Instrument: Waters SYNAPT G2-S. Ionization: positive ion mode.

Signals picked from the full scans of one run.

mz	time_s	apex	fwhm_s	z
280.0960	296	2.9e2	84	-
134.9421	296	2.7e2	20	-
797.7381	296	2.5e2	15	-
245.8786	296	2.0e2	28	-
139.9623	296	1.7e2	48	-
185.8882	296	1.7e2	28	-
105.9630	296	1.5e2	28	-
126.9716	300	1.9e3	237	-
405.2441	300	5.0e2	43	-
771.2829	304	7.0e2	28	-
270.9094	304	6.9e2	25	-
201.8871	304	4.2e2	56	-
523.3038	304	3.6e2	28	-
158.0022	304	2.3e2	21	-
218.8678	304	2.1e2	40	-
161.0955	308	6.9e2	20	-
213.9219	308	6.4e2	56	-
214.9179	308	5.8e2	36	-
237.9354	308	5.3e2	104	-
287.9186	308	5.2e2	28	-
365.1032	308	4.1e2	51	-
178.9090	308	2.7e2	36	-
219.8972	308	2.7e2	96	-
255.8793	308	2.1e2	28	-
110.9601	308	2.0e2	23	-
309.8612	308	1.8e2	31	-
181.9855	308	1.3e2	33	-
266.9154	313	6.9e2	56	-
222.9589	313	6.2e2	140	-
197.9171	313	5.8e2	31	-
275.8854	313	4.0e2	20	-
193.9309	313	3.9e2	33	-
250.9520	313	3.6e2	44	-
189.9422	313	3.0e2	20	-
213.1115	313	2.9e2	44	-
144.9915	313	2.9e2	64	-
178.1230	313	2.8e2	48	-
237.9423	313	2.7e2	20	-
217.8840	313	2.7e2	44	-
296.9051	313	2.3e2	48	-
292.8522	313	2.2e2	20	-
124.0868	313	1.7e2	43	-
331.8259	313	1.6e2	25	-
142.9664	316	1.2e3	193	-
220.1117	316	5.6e2	185	-
247.8929	316	5.4e2	23	-
159.9571	316	4.1e2	31	-
225.9089	316	3.7e2	25	-
109.9692	316	2.4e2	61	-
367.8296	316	2.3e2	36	-
117.9595	320	9.5e2	229	-
197.9131	320	7.8e2	53	-
193.9166	320	6.5e2	109	-
243.8837	320	5.1e2	124	-
270.8909	320	4.7e2	96	-
308.8676	320	3.7e2	20	-
100.5103	320	2.6e2	31	-
247.8859	320	2.4e2	28	-
248.9037	320	2.4e2	36	-
105.9542	320	2.2e2	64	-
136.0612	320	2.0e2	31	-
186.9554	320	1.8e2	40	-
125.9711	320	1.8e2	56	-
192.9482	324	1.8e3	79	-
755.1275	324	1.6e3	28	-
309.9361	324	1.1e3	212	-
269.9100	324	1.1e3	204	-
768.8430	324	9.8e2	12	-
179.9172	324	7.5e2	193	-
307.8607	324	5.9e2	53	-
101.9399	324	4.8e2	97	-
258.8841	324	3.6e2	36	-
113.9400	324	2.1e2	64	-
128.9704	324	2.0e2	56	-
220.9295	324	1.8e2	31	-
112.9559	328	2.1e3	302	-
301.0746	328	4.1e2	53	-
210.9361	328	3.6e2	40	-
177.9478	328	2.7e2	56	-
201.0741	328	2.2e2	61	-
241.8824	332	5.2e2	16	-
275.8899	332	3.6e2	44	-
188.9379	336	5.2e2	125	-
136.9217	336	4.0e2	81	-
782.2782	344	1.3e3	17	-
149.9068	344	6.8e2	68	-
449.2724	344	5.9e2	20	-
331.2084	348	1.3e3	17	-
771.2868	361	2.1e3	24	-
823.5061	433	2.0e3	38	-
118.0863	433	1.8e3	83	-
277.1405	437	2.1e3	21	-
838.2257	437	1.7e3	21	-
570.2156	445	1.7e3	17	-
140.0682	445	1.5e3	58	-
848.7636	454	1.7e3	43	-
824.2662	454	1.4e3	41	-
848.5433	458	1.5e3	29	2
171.1492	458	9.9e2	26	-
827.5018	462	1.3e3	29	-
